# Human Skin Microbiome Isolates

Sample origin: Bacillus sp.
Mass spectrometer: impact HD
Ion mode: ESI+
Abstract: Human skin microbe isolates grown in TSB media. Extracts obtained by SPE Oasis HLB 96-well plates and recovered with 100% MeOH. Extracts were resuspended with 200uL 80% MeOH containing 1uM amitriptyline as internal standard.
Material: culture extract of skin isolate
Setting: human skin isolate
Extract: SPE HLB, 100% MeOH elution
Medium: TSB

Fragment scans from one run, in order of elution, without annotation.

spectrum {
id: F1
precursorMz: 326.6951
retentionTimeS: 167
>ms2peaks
[70.0320,0.28]
[86.0659,0.23]
[130.0250,0.29]
[147.0536,0.56]
[169.1130,0.52]
[185.1457,0.46]
[197.1105,0.17]
[213.1428,0.25]
[227.0869,0.27]
[244.1147,1.00]
}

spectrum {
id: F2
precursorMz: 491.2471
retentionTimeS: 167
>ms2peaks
[70.0320,0.29]
[136.0517,0.35]
[183.1299,0.46]
[201.1055,0.18]
[211.1272,0.43]
[233.1133,0.50]
[261.1099,0.27]
[263.1259,1.00]
[264.1292,0.16]
[279.1219,0.21]
}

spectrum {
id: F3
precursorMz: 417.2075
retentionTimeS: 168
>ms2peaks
[70.0321,0.14]
[116.0439,0.13]
[120.0549,0.21]
[127.0614,0.98]
[128.0649,0.08]
[155.0594,1.00]
[156.0619,0.10]
[211.1269,0.08]
[217.1188,0.11]
[302.1395,0.08]
}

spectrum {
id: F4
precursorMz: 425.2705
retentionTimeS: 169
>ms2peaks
[70.0320,0.29]
[86.0659,0.13]
[116.0442,0.16]
[169.1130,0.64]
[183.1300,0.53]
[185.1455,0.13]
[197.1104,0.35]
[211.1272,0.70]
[215.1225,1.00]
[310.2020,0.14]
}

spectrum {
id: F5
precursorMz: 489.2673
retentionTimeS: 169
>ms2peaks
[70.0319,0.39]
[116.0442,0.28]
[136.0517,0.62]
[183.1300,0.73]
[211.1272,0.60]
[233.1131,0.80]
[245.1140,1.00]
[261.1099,0.36]
[263.1254,0.37]
[279.1217,0.27]
}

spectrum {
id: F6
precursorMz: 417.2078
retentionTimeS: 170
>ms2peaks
[70.0319,0.17]
[86.0661,0.09]
[116.0444,0.12]
[120.0548,0.22]
[127.0614,1.00]
[128.0640,0.07]
[155.0596,0.90]
[156.0622,0.09]
[199.1261,0.11]
[263.1259,0.09]
}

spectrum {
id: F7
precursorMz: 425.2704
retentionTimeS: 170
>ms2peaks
[70.0320,0.32]
[86.0658,0.17]
[116.0443,0.29]
[169.1130,1.00]
[183.1299,0.80]
[197.1104,0.50]
[211.1271,1.00]
[212.1304,0.13]
[215.1226,0.33]
[310.2019,0.17]
}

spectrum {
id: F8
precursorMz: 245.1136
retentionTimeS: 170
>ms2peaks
[70.0322,0.15]
[98.0311,0.06]
[103.0262,0.06]
[120.0549,0.53]
[153.0438,0.11]
[154.0516,1.00]
[155.0550,0.06]
[172.0916,0.19]
[217.1172,0.09]
[245.1137,0.10]
}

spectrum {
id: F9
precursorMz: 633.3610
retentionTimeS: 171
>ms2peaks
[183.1301,0.83]
[211.1274,1.00]
[242.1355,0.23]
[292.1181,0.71]
[293.1032,0.63]
[310.1297,0.58]
[339.1941,0.61]
[452.2829,0.27]
[520.2747,0.54]
[633.3615,0.99]
}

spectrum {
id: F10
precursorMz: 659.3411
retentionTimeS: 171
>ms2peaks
[70.0321,0.05]
[171.0925,0.04]
[217.1171,0.21]
[245.0995,1.00]
[246.1027,0.13]
[268.1529,0.09]
[392.1752,0.06]
[489.2314,0.17]
[490.2337,0.05]
[544.2787,0.04]
}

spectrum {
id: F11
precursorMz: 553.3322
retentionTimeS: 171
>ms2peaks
[70.0321,0.14]
[183.1301,0.23]
[211.1274,0.24]
[212.0862,0.40]
[229.1394,1.00]
[230.1428,0.14]
[309.1358,0.16]
[325.1776,0.19]
[440.2452,0.19]
[553.3323,0.23]
}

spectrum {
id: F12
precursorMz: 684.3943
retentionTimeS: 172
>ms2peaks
[86.0659,0.08]
[213.0703,0.08]
[215.1226,0.17]
[230.0981,1.00]
[231.1007,0.12]
[243.1195,0.93]
[244.1221,0.13]
[356.2098,0.46]
[357.2128,0.10]
[455.2815,0.11]
}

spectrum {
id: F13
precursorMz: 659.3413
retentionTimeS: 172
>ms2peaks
[183.1298,0.18]
[211.1271,0.16]
[217.1170,0.23]
[245.0993,1.00]
[246.1028,0.12]
[268.1524,0.09]
[447.2224,0.09]
[489.2307,0.15]
[544.2781,0.32]
[657.3636,0.14]
}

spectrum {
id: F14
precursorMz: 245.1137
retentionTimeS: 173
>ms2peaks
[70.0321,0.18]
[84.0507,0.07]
[98.0309,0.11]
[103.0267,0.08]
[120.0552,0.67]
[153.0426,0.10]
[154.0518,1.00]
[155.0554,0.07]
[172.0921,0.23]
[245.1143,0.08]
}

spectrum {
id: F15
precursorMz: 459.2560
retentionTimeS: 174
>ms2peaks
[70.0321,0.20]
[98.0311,0.08]
[126.0291,0.10]
[169.1128,0.35]
[195.0946,0.06]
[197.1105,0.20]
[263.1259,1.00]
[264.1292,0.17]
[360.1837,0.68]
[361.1868,0.16]
}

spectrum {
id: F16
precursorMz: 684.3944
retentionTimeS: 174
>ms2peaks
[86.0658,0.18]
[211.1277,0.18]
[215.1229,0.22]
[230.0978,0.79]
[243.1193,1.00]
[244.1190,0.21]
[326.1981,0.21]
[338.1984,0.26]
[356.2097,0.47]
[439.2856,0.18]
}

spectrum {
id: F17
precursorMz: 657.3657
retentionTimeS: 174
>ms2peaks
[70.0320,0.19]
[183.1299,0.60]
[211.1273,0.53]
[245.0997,0.38]
[427.2497,0.24]
[447.2223,0.28]
[508.3098,0.19]
[544.2784,1.00]
[545.2813,0.29]
[657.3629,0.48]
}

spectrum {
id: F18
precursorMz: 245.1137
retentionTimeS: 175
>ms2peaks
[70.0320,0.14]
[98.0313,0.23]
[103.0263,0.09]
[120.0548,0.90]
[153.0435,0.13]
[154.0516,1.00]
[155.0546,0.07]
[172.0917,0.18]
[217.1170,0.08]
[245.1141,0.11]
}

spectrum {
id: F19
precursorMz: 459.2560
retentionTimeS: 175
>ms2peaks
[70.0321,0.23]
[98.0314,0.08]
[126.0297,0.08]
[169.1131,0.35]
[197.1105,0.20]
[263.1260,1.00]
[264.1289,0.16]
[348.1817,0.08]
[360.1839,0.64]
[361.1868,0.16]
}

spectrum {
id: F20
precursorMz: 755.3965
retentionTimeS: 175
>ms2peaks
[171.0567,0.11]
[184.0890,0.11]
[212.0863,0.68]
[226.1024,0.12]
[229.1392,1.00]
[230.1422,0.13]
[244.1151,0.51]
[440.2456,0.78]
[441.2489,0.21]
[755.3966,0.15]
}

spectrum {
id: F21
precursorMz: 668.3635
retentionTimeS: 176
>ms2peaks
[167.0609,0.07]
[184.0891,0.11]
[201.1058,0.09]
[212.0862,0.55]
[213.0891,0.06]
[229.1394,1.00]
[230.1425,0.13]
[343.1894,0.08]
[440.2458,0.44]
[441.2488,0.12]
}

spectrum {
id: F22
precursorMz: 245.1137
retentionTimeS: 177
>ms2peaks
[70.0319,0.16]
[98.0310,0.23]
[103.0260,0.10]
[120.0549,0.89]
[153.0437,0.12]
[154.0515,1.00]
[155.0545,0.07]
[172.0919,0.17]
[217.1172,0.06]
[245.1135,0.11]
}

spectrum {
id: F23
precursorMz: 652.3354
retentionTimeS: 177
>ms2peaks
[136.0518,0.19]
[183.1301,0.23]
[211.1273,0.34]
[233.1133,0.13]
[261.1102,0.09]
[279.1219,1.00]
[280.1253,0.17]
[374.2001,0.13]
[442.1924,0.12]
[652.3350,0.19]
}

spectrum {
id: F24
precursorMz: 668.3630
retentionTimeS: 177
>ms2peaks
[167.0606,0.07]
[184.0893,0.10]
[201.1059,0.10]
[212.0861,0.53]
[229.1393,1.00]
[230.1430,0.12]
[244.1149,0.06]
[343.1888,0.07]
[440.2450,0.37]
[441.2475,0.11]
}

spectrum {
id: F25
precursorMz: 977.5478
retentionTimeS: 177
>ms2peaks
[171.0559,0.04]
[189.0684,0.04]
[229.1401,0.04]
[244.1161,0.06]
[326.1979,0.07]
[411.2295,0.03]
[652.3353,0.04]
[974.4792,0.05]
[975.4868,0.04]
[977.5476,1.00]
}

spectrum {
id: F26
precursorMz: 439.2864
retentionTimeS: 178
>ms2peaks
[70.0321,0.20]
[86.0661,0.11]
[98.0313,0.08]
[126.0299,0.09]
[183.1298,0.33]
[211.1269,0.21]
[229.1392,1.00]
[230.1422,0.14]
[326.1976,0.69]
[327.2008,0.14]
}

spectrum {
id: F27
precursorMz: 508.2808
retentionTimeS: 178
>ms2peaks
[136.0515,0.85]
[155.0596,0.33]
[183.1299,0.35]
[217.1171,0.80]
[233.1131,0.39]
[244.1511,1.00]
[245.1140,0.33]
[261.1098,0.39]
[337.2144,0.81]
[365.2106,0.56]
}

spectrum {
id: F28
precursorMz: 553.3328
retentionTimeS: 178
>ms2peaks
[70.0320,0.05]
[155.0961,0.04]
[183.0933,0.04]
[195.0947,0.04]
[200.1215,0.25]
[228.1187,0.07]
[229.1392,0.77]
[230.1421,0.11]
[326.1976,1.00]
[327.2007,0.21]
}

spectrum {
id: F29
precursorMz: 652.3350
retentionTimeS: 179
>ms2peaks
[70.0321,0.14]
[136.0519,0.26]
[183.1296,0.31]
[211.1274,0.45]
[233.1131,0.16]
[279.1217,1.00]
[280.1248,0.17]
[374.2002,0.13]
[427.2502,0.28]
[652.3336,0.17]
}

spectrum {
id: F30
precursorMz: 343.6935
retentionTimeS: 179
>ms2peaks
[70.0319,0.52]
[112.0597,0.25]
[155.0590,0.17]
[157.0869,0.19]
[169.0876,0.44]
[186.1164,0.17]
[197.0850,0.39]
[214.1129,1.00]
[229.1394,0.59]
[311.1715,0.20]
}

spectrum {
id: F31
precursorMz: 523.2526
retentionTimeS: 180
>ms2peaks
[70.0321,0.25]
[116.0442,0.34]
[120.0548,0.54]
[136.0517,0.85]
[217.1171,1.00]
[233.1131,0.83]
[245.1139,0.60]
[261.1099,0.82]
[263.1253,0.49]
[408.1856,0.23]
}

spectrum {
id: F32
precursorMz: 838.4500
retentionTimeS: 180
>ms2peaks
[230.0983,0.32]
[245.1138,0.12]
[252.1204,0.12]
[337.2146,0.57]
[365.2110,0.66]
[366.2140,0.14]
[594.3238,1.00]
[595.3270,0.32]
[609.3389,0.28]
[838.4489,0.87]
}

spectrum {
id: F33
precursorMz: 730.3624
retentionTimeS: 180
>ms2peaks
[70.0321,0.14]
[217.1167,0.31]
[226.1393,0.19]
[229.1389,0.13]
[244.1513,1.00]
[245.1120,0.15]
[245.1540,0.14]
[340.1241,0.20]
[488.2836,0.13]
[730.3610,0.84]
}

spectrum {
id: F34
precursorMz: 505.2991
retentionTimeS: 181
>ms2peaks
[70.0320,0.13]
[136.0517,0.37]
[155.0595,0.06]
[156.1165,0.07]
[183.1299,0.12]
[217.1172,0.06]
[229.1391,1.00]
[230.1421,0.14]
[244.1512,0.06]
[249.1457,0.13]
}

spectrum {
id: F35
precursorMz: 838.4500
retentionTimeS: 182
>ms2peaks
[183.1299,0.16]
[230.0979,0.35]
[245.1144,0.14]
[337.2146,0.63]
[365.2107,0.67]
[366.2133,0.13]
[594.3245,1.00]
[595.3268,0.33]
[609.3397,0.27]
[838.4490,0.77]
}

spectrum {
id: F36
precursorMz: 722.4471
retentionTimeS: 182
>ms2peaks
[142.0993,0.37]
[156.1162,0.32]
[244.1148,1.00]
[245.1171,0.17]
[255.1926,0.19]
[279.1215,0.41]
[283.1901,0.38]
[360.1839,0.29]
[440.2454,0.21]
[479.3196,0.19]
}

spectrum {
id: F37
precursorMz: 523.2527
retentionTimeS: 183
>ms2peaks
[70.0319,0.27]
[116.0441,0.33]
[120.0548,0.56]
[136.0518,0.92]
[217.1172,1.00]
[233.1134,0.77]
[245.1143,0.56]
[261.1100,0.74]
[263.1258,0.45]
[408.1857,0.19]
}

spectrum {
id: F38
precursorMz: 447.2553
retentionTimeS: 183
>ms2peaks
[70.0322,0.31]
[86.0658,0.18]
[141.0789,0.96]
[169.0767,1.00]
[183.1301,0.86]
[184.1329,0.11]
[211.1271,0.40]
[279.1582,0.24]
[282.1689,0.11]
[376.2158,0.27]
}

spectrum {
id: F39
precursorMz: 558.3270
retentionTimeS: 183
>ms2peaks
[70.0321,0.07]
[126.0297,0.05]
[171.1290,0.07]
[195.0947,0.05]
[199.1264,0.04]
[263.1262,0.91]
[264.1293,0.17]
[360.1840,1.00]
[361.1871,0.27]
[362.1897,0.03]
}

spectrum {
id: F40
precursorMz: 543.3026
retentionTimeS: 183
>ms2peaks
[70.0320,0.32]
[136.0516,0.34]
[200.1215,0.59]
[206.1003,1.00]
[215.1223,0.91]
[217.1175,0.42]
[244.1510,0.37]
[263.1257,0.53]
[314.1975,0.73]
[337.2148,0.44]
}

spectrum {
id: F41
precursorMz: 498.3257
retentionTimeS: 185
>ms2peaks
[70.0319,0.13]
[127.0615,0.47]
[142.0994,0.48]
[155.0593,1.00]
[156.0626,0.10]
[183.1300,0.14]
[215.1222,0.24]
[229.1388,0.09]
[240.1559,0.20]
[268.1525,0.30]
}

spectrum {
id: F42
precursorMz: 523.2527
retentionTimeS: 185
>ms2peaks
[70.0318,0.32]
[116.0440,0.34]
[120.0549,0.55]
[136.0516,0.91]
[217.1171,1.00]
[233.1131,0.76]
[245.1142,0.57]
[261.1098,0.78]
[263.1254,0.44]
[408.1858,0.18]
}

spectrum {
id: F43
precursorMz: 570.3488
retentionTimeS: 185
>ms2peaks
[70.0318,0.09]
[86.0658,0.06]
[183.1299,0.09]
[197.1106,0.12]
[215.1225,0.50]
[216.1252,0.07]
[226.1030,0.10]
[229.1392,1.00]
[230.1423,0.14]
[243.1192,0.26]
}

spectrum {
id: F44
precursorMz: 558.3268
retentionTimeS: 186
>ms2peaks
[70.0319,0.09]
[171.1288,0.08]
[206.1003,0.66]
[207.1039,0.06]
[229.1391,0.24]
[263.1260,0.96]
[264.1292,0.18]
[305.1754,0.09]
[360.1837,1.00]
[361.1870,0.26]
}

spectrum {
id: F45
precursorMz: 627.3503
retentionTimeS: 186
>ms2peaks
[155.0597,0.30]
[217.1172,0.24]
[229.1391,0.92]
[230.1425,0.12]
[245.1141,0.19]
[286.1646,0.40]
[337.2141,0.13]
[383.2218,1.00]
[384.2244,0.24]
[627.3501,0.26]
}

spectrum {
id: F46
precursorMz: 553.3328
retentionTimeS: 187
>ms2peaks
[70.0320,0.17]
[110.0441,0.15]
[126.0298,0.09]
[200.1218,0.19]
[229.1392,0.82]
[230.1417,0.10]
[263.1259,0.96]
[326.1978,1.00]
[327.2006,0.20]
[360.1840,0.81]
}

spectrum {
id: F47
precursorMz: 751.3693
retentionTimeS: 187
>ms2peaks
[166.0656,0.30]
[197.1104,0.30]
[233.1133,0.35]
[261.1103,0.57]
[263.1259,0.88]
[326.1618,0.59]
[360.1841,0.31]
[489.2314,1.00]
[490.2343,0.30]
[751.3679,0.79]
}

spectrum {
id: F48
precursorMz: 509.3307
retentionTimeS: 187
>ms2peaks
[98.0311,0.09]
[126.0297,0.09]
[156.1164,1.00]
[157.1197,0.11]
[183.1300,0.14]
[211.1272,0.12]
[229.1393,0.42]
[326.1979,0.50]
[327.2010,0.10]
[509.3304,0.09]
}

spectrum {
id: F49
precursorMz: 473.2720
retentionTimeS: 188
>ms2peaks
[70.0319,0.20]
[120.0551,0.13]
[183.1301,0.10]
[199.1261,0.07]
[217.1170,0.41]
[218.1201,0.07]
[229.1392,1.00]
[230.1426,0.15]
[245.1142,0.13]
[376.2160,0.06]
}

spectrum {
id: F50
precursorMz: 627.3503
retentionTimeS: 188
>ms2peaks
[155.0595,0.35]
[217.1171,0.29]
[229.1391,0.95]
[245.1142,0.23]
[286.1643,0.43]
[337.2140,0.17]
[365.2102,0.13]
[383.2218,1.00]
[384.2253,0.24]
[627.3505,0.30]
}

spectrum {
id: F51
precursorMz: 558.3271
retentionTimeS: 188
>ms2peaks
[70.0320,0.05]
[135.0440,0.05]
[206.1002,1.00]
[207.1033,0.08]
[229.1390,0.38]
[263.1258,0.31]
[264.1291,0.05]
[305.1750,0.14]
[360.1835,0.27]
[361.1866,0.07]
}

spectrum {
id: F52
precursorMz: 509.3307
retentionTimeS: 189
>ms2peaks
[98.0312,0.08]
[156.1165,1.00]
[157.1198,0.11]
[183.1298,0.17]
[211.1272,0.14]
[229.1394,0.34]
[281.1740,0.09]
[326.1980,0.39]
[327.2007,0.08]
[509.3309,0.08]
}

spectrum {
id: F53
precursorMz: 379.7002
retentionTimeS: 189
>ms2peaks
[70.0319,0.34]
[143.0950,0.28]
[171.0926,0.22]
[199.0898,0.33]
[217.1172,1.00]
[227.0869,0.46]
[229.1026,0.24]
[245.1138,0.55]
[268.1524,0.28]
[344.1729,0.24]
}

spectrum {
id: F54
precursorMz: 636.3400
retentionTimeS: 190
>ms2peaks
[120.0549,0.21]
[136.0519,0.16]
[183.1299,0.19]
[211.1268,0.16]
[233.1133,1.00]
[233.1501,0.17]
[244.1149,0.17]
[261.1103,0.65]
[279.1218,0.17]
[376.1800,0.26]
}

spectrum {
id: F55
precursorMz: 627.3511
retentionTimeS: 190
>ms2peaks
[155.0597,0.81]
[183.1299,0.57]
[217.1170,0.62]
[229.1391,1.00]
[337.2141,0.62]
[365.2101,0.56]
[383.2222,0.78]
[484.2886,0.50]
[512.2847,0.47]
[627.3502,0.82]
}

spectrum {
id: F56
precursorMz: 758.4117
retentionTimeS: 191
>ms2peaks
[199.0900,0.09]
[217.1170,0.19]
[227.0872,0.29]
[229.1392,0.10]
[245.1131,0.14]
[268.1525,0.10]
[344.1731,1.00]
[345.1765,0.18]
[588.3019,0.30]
[589.3043,0.11]
}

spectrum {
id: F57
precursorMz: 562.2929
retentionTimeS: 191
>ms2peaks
[70.0319,0.16]
[120.0549,0.20]
[217.1173,0.12]
[226.1393,0.14]
[229.1389,0.13]
[245.1141,0.11]
[263.1258,1.00]
[264.1286,0.19]
[326.1613,0.11]
[536.2856,0.10]
}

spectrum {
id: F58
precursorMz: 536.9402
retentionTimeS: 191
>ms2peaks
[70.0319,0.18]
[169.1129,0.14]
[183.1299,0.35]
[211.1272,0.77]
[215.1223,0.64]
[229.1391,1.00]
[230.1421,0.13]
[263.1261,0.44]
[310.2018,0.19]
[324.2189,0.12]
}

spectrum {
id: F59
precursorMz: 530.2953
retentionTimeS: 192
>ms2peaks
[70.0322,0.11]
[120.0549,0.08]
[127.0616,0.33]
[155.0597,0.47]
[156.0625,0.04]
[183.1304,0.04]
[229.1392,1.00]
[230.1423,0.14]
[284.1274,0.08]
[302.1387,0.05]
}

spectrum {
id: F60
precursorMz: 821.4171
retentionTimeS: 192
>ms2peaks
[206.1005,0.85]
[263.1261,0.32]
[303.1600,0.17]
[326.1620,0.37]
[331.1563,0.35]
[430.2287,0.43]
[559.2750,1.00]
[560.2781,0.32]
[588.3021,0.19]
[821.4117,0.58]
}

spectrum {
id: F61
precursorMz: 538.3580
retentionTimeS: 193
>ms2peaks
[70.0322,0.22]
[169.1130,0.14]
[183.1301,0.54]
[211.1274,0.82]
[212.1306,0.12]
[215.1226,1.00]
[216.1256,0.13]
[229.1394,0.58]
[263.1260,0.18]
[538.3580,0.14]
}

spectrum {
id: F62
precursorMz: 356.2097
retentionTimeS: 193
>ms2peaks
[86.0660,0.27]
[98.0673,0.11]
[154.1366,1.00]
[155.1394,0.08]
[197.1104,0.12]
[197.1474,0.28]
[211.1633,0.26]
[239.1608,0.07]
[243.1560,0.67]
[244.1598,0.07]
}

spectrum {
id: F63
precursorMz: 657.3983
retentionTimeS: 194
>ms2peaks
[169.1131,0.03]
[171.1290,0.07]
[197.1105,0.04]
[199.1263,0.13]
[263.1262,0.44]
[264.1294,0.07]
[360.1839,1.00]
[361.1870,0.23]
[459.2557,0.05]
}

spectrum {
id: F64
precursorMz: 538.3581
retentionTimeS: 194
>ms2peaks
[70.0320,0.25]
[86.0657,0.13]
[169.1132,0.19]
[183.1301,0.54]
[211.1275,0.74]
[215.1227,1.00]
[216.1251,0.15]
[229.1389,0.38]
[230.0981,0.11]
[263.1256,0.25]
}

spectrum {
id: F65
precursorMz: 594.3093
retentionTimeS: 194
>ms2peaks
[142.0995,0.61]
[150.0359,0.56]
[169.1124,0.45]
[197.1100,0.67]
[209.0750,0.48]
[226.1030,1.00]
[263.1257,0.51]
[278.1380,0.44]
[434.1989,0.65]
[544.2776,0.68]
}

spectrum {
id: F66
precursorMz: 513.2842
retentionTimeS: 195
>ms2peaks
[70.0320,0.10]
[120.0550,0.12]
[171.1290,0.30]
[217.1175,0.12]
[245.0998,1.00]
[246.1033,0.13]
[342.1729,0.26]
[427.2660,0.13]
[455.2613,0.30]
[472.2889,0.14]
}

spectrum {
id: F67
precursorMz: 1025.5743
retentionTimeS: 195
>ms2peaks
[342.1727,0.09]
[455.2617,0.11]
[583.3242,0.33]
[584.3273,0.11]
[781.4649,0.41]
[782.4676,0.19]
[827.4348,1.00]
[828.4376,0.44]
[829.4410,0.11]
[1025.5734,0.51]
}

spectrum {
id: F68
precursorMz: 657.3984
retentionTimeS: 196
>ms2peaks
[171.1291,0.07]
[197.1105,0.05]
[199.1264,0.14]
[263.1262,0.46]
[264.1296,0.07]
[360.1842,1.00]
[361.1871,0.23]
[362.1900,0.03]
[459.2563,0.04]
}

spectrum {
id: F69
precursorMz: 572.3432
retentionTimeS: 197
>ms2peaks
[70.0321,0.14]
[169.1129,0.37]
[197.1103,0.31]
[206.1002,0.15]
[217.1171,0.28]
[245.1141,0.24]
[279.1582,0.19]
[376.2159,0.37]
[473.2721,1.00]
[474.2753,0.33]
}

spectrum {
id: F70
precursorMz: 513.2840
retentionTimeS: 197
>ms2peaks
[70.0320,0.17]
[120.0548,0.17]
[171.1288,0.33]
[217.1168,0.15]
[229.1389,0.17]
[245.0994,1.00]
[342.1720,0.29]
[427.2657,0.14]
[455.2614,0.32]
[472.2891,0.13]
}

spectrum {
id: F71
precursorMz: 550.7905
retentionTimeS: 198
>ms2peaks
[70.0320,0.16]
[136.0513,0.14]
[183.1300,0.49]
[211.1271,0.50]
[230.0979,0.57]
[337.2146,0.22]
[342.2301,0.24]
[365.2101,0.17]
[439.2865,1.00]
[440.2897,0.24]
}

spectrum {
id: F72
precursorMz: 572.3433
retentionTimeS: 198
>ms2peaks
[70.0321,0.18]
[169.1131,0.42]
[197.1104,0.32]
[217.1173,0.30]
[245.1142,0.27]
[263.1258,0.16]
[279.1585,0.20]
[376.2161,0.37]
[473.2724,1.00]
[474.2756,0.33]
}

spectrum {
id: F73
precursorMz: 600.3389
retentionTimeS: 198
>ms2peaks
[70.0320,0.14]
[120.0549,0.29]
[197.1104,1.00]
[198.1138,0.13]
[225.1076,0.81]
[226.1105,0.11]
[229.1393,0.75]
[372.1843,0.52]
[373.1875,0.13]
[600.3386,0.22]
}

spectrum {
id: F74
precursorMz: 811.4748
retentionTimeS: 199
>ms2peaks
[254.1366,0.12]
[263.1262,0.18]
[325.2141,0.12]
[353.2103,0.20]
[360.1839,1.00]
[361.1869,0.22]
[424.2868,0.14]
[452.2823,0.20]
[453.2857,0.05]
[811.4745,0.08]
}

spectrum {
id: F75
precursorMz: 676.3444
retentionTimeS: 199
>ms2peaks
[70.0320,0.08]
[120.0549,0.11]
[166.0655,0.12]
[217.1169,0.09]
[226.1393,0.11]
[229.0855,0.07]
[263.1260,1.00]
[264.1290,0.17]
[376.1625,0.13]
[676.3436,0.13]
}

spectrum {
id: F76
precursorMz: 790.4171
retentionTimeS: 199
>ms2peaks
[229.1394,0.64]
[233.1136,0.16]
[261.1101,0.22]
[286.1645,0.28]
[383.2220,1.00]
[384.2247,0.20]
[530.2947,0.16]
[573.3387,0.16]
[601.3349,0.17]
[790.4162,0.99]
}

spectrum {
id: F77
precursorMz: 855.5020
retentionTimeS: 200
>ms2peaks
[263.1261,0.17]
[296.1859,0.07]
[298.1653,0.17]
[360.1839,1.00]
[361.1869,0.22]
[397.2384,0.34]
[398.2416,0.08]
[496.3100,0.35]
[497.3131,0.10]
[855.5015,0.20]
}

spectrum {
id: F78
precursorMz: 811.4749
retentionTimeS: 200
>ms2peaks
[254.1362,0.13]
[263.1260,0.19]
[325.2142,0.13]
[353.2101,0.21]
[360.1837,1.00]
[361.1867,0.21]
[424.2865,0.14]
[452.2822,0.19]
[453.2852,0.05]
[811.4738,0.08]
}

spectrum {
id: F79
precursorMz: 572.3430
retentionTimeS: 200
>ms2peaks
[70.0318,0.20]
[120.0551,0.17]
[169.1129,0.44]
[197.1103,0.43]
[217.1172,0.30]
[245.1140,0.26]
[279.1583,0.20]
[376.2164,0.39]
[473.2722,1.00]
[474.2755,0.34]
}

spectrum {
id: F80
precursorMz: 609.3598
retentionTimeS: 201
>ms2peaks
[70.0321,0.14]
[156.1165,0.19]
[183.1301,0.38]
[215.1232,0.10]
[229.1392,0.22]
[266.1008,0.53]
[287.1028,0.10]
[351.1945,1.00]
[352.1970,0.22]
[379.1908,0.30]
}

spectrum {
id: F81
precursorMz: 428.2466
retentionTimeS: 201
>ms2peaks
[70.0322,0.38]
[169.1131,0.27]
[197.1103,0.49]
[199.0899,0.42]
[263.1259,0.81]
[296.1866,0.43]
[298.1652,1.00]
[360.1844,0.32]
[369.2429,0.22]
[397.2383,0.91]
}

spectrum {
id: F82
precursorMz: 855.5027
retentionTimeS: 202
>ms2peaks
[263.1258,0.17]
[296.1861,0.07]
[298.1650,0.16]
[360.1839,1.00]
[361.1871,0.22]
[397.2382,0.34]
[398.2410,0.08]
[496.3097,0.35]
[497.3130,0.10]
[855.5007,0.16]
}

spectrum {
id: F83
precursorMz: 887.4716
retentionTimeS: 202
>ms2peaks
[229.1389,0.24]
[337.2145,0.31]
[365.2103,0.43]
[383.2220,0.80]
[384.2252,0.15]
[480.2784,0.49]
[481.2820,0.13]
[627.3498,0.40]
[628.3532,0.13]
[887.4704,1.00]
}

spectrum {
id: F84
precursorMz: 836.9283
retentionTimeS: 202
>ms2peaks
[211.1271,0.16]
[226.1027,0.09]
[229.1390,0.46]
[244.1148,0.10]
[324.2176,0.14]
[341.1730,0.35]
[434.1978,0.12]
[552.3740,1.00]
[553.3767,0.32]
[781.4639,0.12]
}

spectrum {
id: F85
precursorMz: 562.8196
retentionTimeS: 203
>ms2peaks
[171.1290,0.77]
[199.0900,0.52]
[199.1263,0.34]
[227.0872,0.75]
[229.1028,0.26]
[245.1083,0.32]
[342.1727,0.48]
[344.1730,1.00]
[455.2613,0.64]
[472.2887,0.34]
}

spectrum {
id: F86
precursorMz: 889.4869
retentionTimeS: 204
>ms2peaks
[217.1174,0.09]
[229.1395,0.27]
[245.1144,0.09]
[263.1263,0.09]
[286.1652,0.11]
[383.2224,1.00]
[384.2253,0.22]
[627.3511,0.38]
[628.3535,0.15]
[889.4861,0.26]
}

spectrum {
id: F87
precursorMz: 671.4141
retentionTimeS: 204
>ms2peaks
[120.0550,0.05]
[217.1172,0.08]
[245.1144,0.10]
[279.1585,0.08]
[360.1841,0.07]
[376.2164,0.20]
[377.2196,0.05]
[473.2724,1.00]
[474.2756,0.31]
[475.2784,0.05]
}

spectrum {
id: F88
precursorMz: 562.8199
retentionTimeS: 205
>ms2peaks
[171.1289,0.91]
[199.0900,0.58]
[199.1264,0.43]
[227.0874,0.80]
[229.1026,0.30]
[245.1048,0.44]
[342.1727,0.58]
[344.1732,1.00]
[455.2615,0.76]
[472.2887,0.41]
}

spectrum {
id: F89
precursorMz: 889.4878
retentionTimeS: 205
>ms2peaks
[217.1174,0.10]
[229.1393,0.29]
[245.1144,0.10]
[263.1260,0.09]
[286.1649,0.11]
[383.2223,1.00]
[384.2252,0.21]
[627.3504,0.36]
[628.3540,0.14]
[889.4865,0.22]
}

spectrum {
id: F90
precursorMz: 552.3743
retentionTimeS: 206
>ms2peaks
[70.0321,0.10]
[86.0657,0.07]
[183.1301,0.40]
[211.1274,0.50]
[212.1303,0.07]
[229.1394,1.00]
[230.1423,0.15]
[324.2183,0.11]
[342.2302,0.05]
[552.3742,0.10]
}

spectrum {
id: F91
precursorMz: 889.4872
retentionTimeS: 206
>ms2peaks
[217.1175,0.09]
[229.1394,0.31]
[245.1143,0.11]
[263.1264,0.10]
[286.1648,0.12]
[383.2223,1.00]
[384.2253,0.21]
[627.3507,0.33]
[628.3541,0.13]
[889.4861,0.20]
}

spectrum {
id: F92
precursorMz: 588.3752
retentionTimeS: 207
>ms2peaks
[86.0659,0.21]
[120.0550,0.24]
[183.1303,0.60]
[211.1274,0.62]
[217.1172,0.70]
[245.1142,1.00]
[324.2186,0.20]
[358.2046,0.51]
[471.2924,0.22]
[588.3745,0.26]
}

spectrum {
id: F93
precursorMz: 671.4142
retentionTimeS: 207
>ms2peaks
[120.0548,0.06]
[217.1173,0.09]
[245.1136,0.11]
[279.1583,0.08]
[360.1839,0.12]
[376.2166,0.21]
[377.2187,0.05]
[473.2722,1.00]
[474.2751,0.31]
[475.2778,0.05]
}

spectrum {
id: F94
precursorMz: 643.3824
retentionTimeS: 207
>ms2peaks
[127.0616,0.29]
[142.0992,0.15]
[155.0595,0.58]
[183.1299,1.00]
[211.1273,0.72]
[245.1717,0.16]
[284.1275,0.23]
[342.2299,0.89]
[343.2334,0.18]
[473.2722,0.23]
}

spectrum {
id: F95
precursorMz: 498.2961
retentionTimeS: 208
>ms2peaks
[116.0443,0.93]
[120.0547,0.48]
[171.1288,1.00]
[199.1263,0.98]
[217.1172,0.31]
[227.0870,0.38]
[245.1147,0.41]
[342.1724,0.92]
[427.2653,0.36]
[455.2611,0.60]
}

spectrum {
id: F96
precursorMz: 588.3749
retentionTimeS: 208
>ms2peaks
[70.0320,0.12]
[183.1301,0.46]
[211.1272,0.64]
[217.1171,0.19]
[245.1139,0.27]
[263.1261,1.00]
[264.1294,0.15]
[324.2187,0.16]
[358.2049,0.14]
[586.3584,0.13]
}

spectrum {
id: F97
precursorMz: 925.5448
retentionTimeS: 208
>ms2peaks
[263.1261,0.12]
[350.1992,0.14]
[360.1840,1.00]
[361.1870,0.21]
[449.2720,0.39]
[450.2751,0.10]
[548.3433,0.72]
[549.3466,0.23]
[566.3538,0.12]
[907.5337,0.10]
}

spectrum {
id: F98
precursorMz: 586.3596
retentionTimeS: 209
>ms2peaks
[70.0320,0.10]
[86.0656,0.07]
[183.1299,0.35]
[211.1272,0.48]
[212.1300,0.07]
[263.1258,1.00]
[264.1288,0.18]
[324.2180,0.10]
[376.2155,0.06]
[586.3585,0.12]
}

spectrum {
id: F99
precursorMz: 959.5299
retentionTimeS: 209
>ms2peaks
[142.0994,0.19]
[229.1393,0.23]
[305.1755,0.16]
[333.1719,0.35]
[383.2221,1.00]
[384.2252,0.21]
[577.3018,0.25]
[627.3504,0.48]
[628.3533,0.18]
[959.5270,0.24]
}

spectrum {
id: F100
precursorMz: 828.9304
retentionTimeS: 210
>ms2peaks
[226.1027,0.16]
[244.1151,0.25]
[341.1732,1.00]
[342.1756,0.19]
[434.1988,0.20]
[526.2679,0.11]
[644.3410,0.11]
[645.3441,0.10]
[673.3396,0.22]
[674.3409,0.10]
}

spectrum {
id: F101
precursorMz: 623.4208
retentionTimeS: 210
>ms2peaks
[126.0297,0.11]
[156.1165,1.00]
[157.1198,0.09]
[229.1392,0.80]
[230.1425,0.09]
[253.1772,0.15]
[281.1740,0.41]
[394.2635,0.38]
[395.2668,0.09]
[439.2869,0.09]
}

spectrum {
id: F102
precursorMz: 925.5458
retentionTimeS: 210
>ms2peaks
[263.1253,0.14]
[350.1995,0.09]
[360.1837,1.00]
[361.1867,0.22]
[449.2715,0.28]
[450.2753,0.08]
[548.3428,0.50]
[549.3466,0.14]
[566.3536,0.06]
[907.5336,0.07]
}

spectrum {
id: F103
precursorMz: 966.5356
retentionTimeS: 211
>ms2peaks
[263.1261,0.12]
[360.1841,1.00]
[361.1871,0.23]
[381.2069,0.04]
[409.2027,0.14]
[459.2566,0.04]
[480.2789,0.05]
[508.2743,0.21]
[509.2774,0.06]
[607.3452,0.10]
}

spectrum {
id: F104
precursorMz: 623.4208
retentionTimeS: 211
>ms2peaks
[126.0298,0.11]
[156.1166,1.00]
[157.1198,0.09]
[229.1393,0.82]
[230.1426,0.09]
[253.1770,0.14]
[281.1740,0.39]
[394.2634,0.37]
[395.2666,0.09]
[540.0050,0.12]
}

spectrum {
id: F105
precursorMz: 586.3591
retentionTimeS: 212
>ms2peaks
[70.0324,0.12]
[86.0662,0.12]
[183.1297,0.41]
[211.1272,0.51]
[212.1290,0.10]
[245.1119,0.08]
[263.1257,1.00]
[264.1291,0.18]
[360.1831,0.11]
[586.3597,0.13]
}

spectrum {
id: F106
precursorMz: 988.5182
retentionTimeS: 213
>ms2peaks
[189.0688,0.01]
[263.1260,0.02]
[360.1840,0.09]
[361.1871,0.03]
[409.2026,0.01]
[508.2751,0.01]
[841.4496,0.02]
[944.4933,0.01]
[960.4594,0.01]
[988.5174,1.00]
}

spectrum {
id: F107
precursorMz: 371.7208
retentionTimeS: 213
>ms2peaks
[86.0661,0.50]
[118.0604,0.22]
[127.0618,0.49]
[155.0594,1.00]
[183.1299,0.71]
[195.1308,0.23]
[211.1272,0.25]
[217.1171,0.34]
[284.1275,0.65]
[302.1390,0.28]
}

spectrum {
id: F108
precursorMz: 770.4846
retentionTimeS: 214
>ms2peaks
[199.1264,0.08]
[245.1144,0.05]
[342.1725,0.04]
[360.1841,0.04]
[376.2163,0.13]
[473.2725,1.00]
[474.2759,0.29]
[475.2781,0.04]
[572.3439,0.05]
[770.4835,0.04]
}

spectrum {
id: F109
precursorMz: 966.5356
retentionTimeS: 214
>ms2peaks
[263.1259,0.14]
[360.1841,1.00]
[361.1872,0.22]
[381.2069,0.04]
[409.2029,0.15]
[480.2784,0.05]
[508.2742,0.21]
[509.2781,0.05]
[607.3447,0.08]
}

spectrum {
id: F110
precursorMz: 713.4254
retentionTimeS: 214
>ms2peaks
[120.0548,0.39]
[183.1301,0.72]
[197.1105,1.00]
[211.1274,0.66]
[225.1078,0.96]
[229.1390,0.26]
[342.2297,0.92]
[372.1844,0.97]
[469.2413,0.37]
[713.4253,0.62]
}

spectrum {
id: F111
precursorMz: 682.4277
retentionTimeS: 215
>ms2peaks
[86.0659,0.48]
[183.1298,0.47]
[185.1458,0.68]
[211.1274,0.71]
[213.1427,0.44]
[230.0980,1.00]
[231.1549,0.95]
[441.3020,0.65]
[510.7992,0.67]
[567.3430,0.45]
}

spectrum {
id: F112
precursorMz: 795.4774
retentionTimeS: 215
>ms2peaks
[86.0658,0.25]
[183.1297,0.23]
[211.1271,0.30]
[231.1550,0.54]
[280.1534,0.34]
[326.1618,0.26]
[393.2432,0.26]
[441.3028,0.37]
[680.3943,0.24]
[795.4766,1.00]
}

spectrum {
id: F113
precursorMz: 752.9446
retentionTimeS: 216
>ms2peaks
[211.1272,0.03]
[263.1259,0.28]
[264.1294,0.05]
[360.1838,1.00]
[361.1872,0.24]
[362.1901,0.03]
[459.2560,0.03]
[638.3515,0.03]
[751.4377,0.05]
}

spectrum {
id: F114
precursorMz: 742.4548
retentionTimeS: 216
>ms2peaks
[142.0994,0.13]
[183.1303,0.07]
[211.1270,0.08]
[217.1171,0.06]
[245.1142,0.09]
[269.1726,0.07]
[376.2156,0.15]
[441.3021,0.07]
[473.2720,1.00]
[474.2752,0.26]
}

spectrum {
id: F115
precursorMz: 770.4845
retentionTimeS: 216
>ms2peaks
[199.1264,0.08]
[217.1159,0.05]
[245.1144,0.07]
[263.1254,0.10]
[296.1859,0.07]
[360.1846,0.06]
[376.2156,0.13]
[473.2721,1.00]
[474.2748,0.30]
[770.4818,0.05]
}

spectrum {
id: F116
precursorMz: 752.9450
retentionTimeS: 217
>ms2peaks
[263.1261,0.29]
[264.1295,0.05]
[360.1840,1.00]
[361.1870,0.24]
[362.1899,0.04]
[638.3537,0.04]
[751.4375,0.05]
}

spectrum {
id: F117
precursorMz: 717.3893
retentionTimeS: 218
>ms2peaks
[169.1133,0.20]
[189.0683,0.23]
[245.0989,1.00]
[310.1292,0.15]
[381.2067,0.26]
[409.2026,0.49]
[455.2604,0.17]
[508.2744,0.47]
[583.3238,0.45]
[584.3253,0.18]
}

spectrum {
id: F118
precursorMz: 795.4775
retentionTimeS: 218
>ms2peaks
[183.1304,0.67]
[189.0684,1.00]
[211.1269,0.71]
[229.1390,0.54]
[231.1553,0.97]
[280.1542,0.59]
[326.1615,0.48]
[360.1829,0.56]
[441.3034,0.60]
[795.4778,1.00]
}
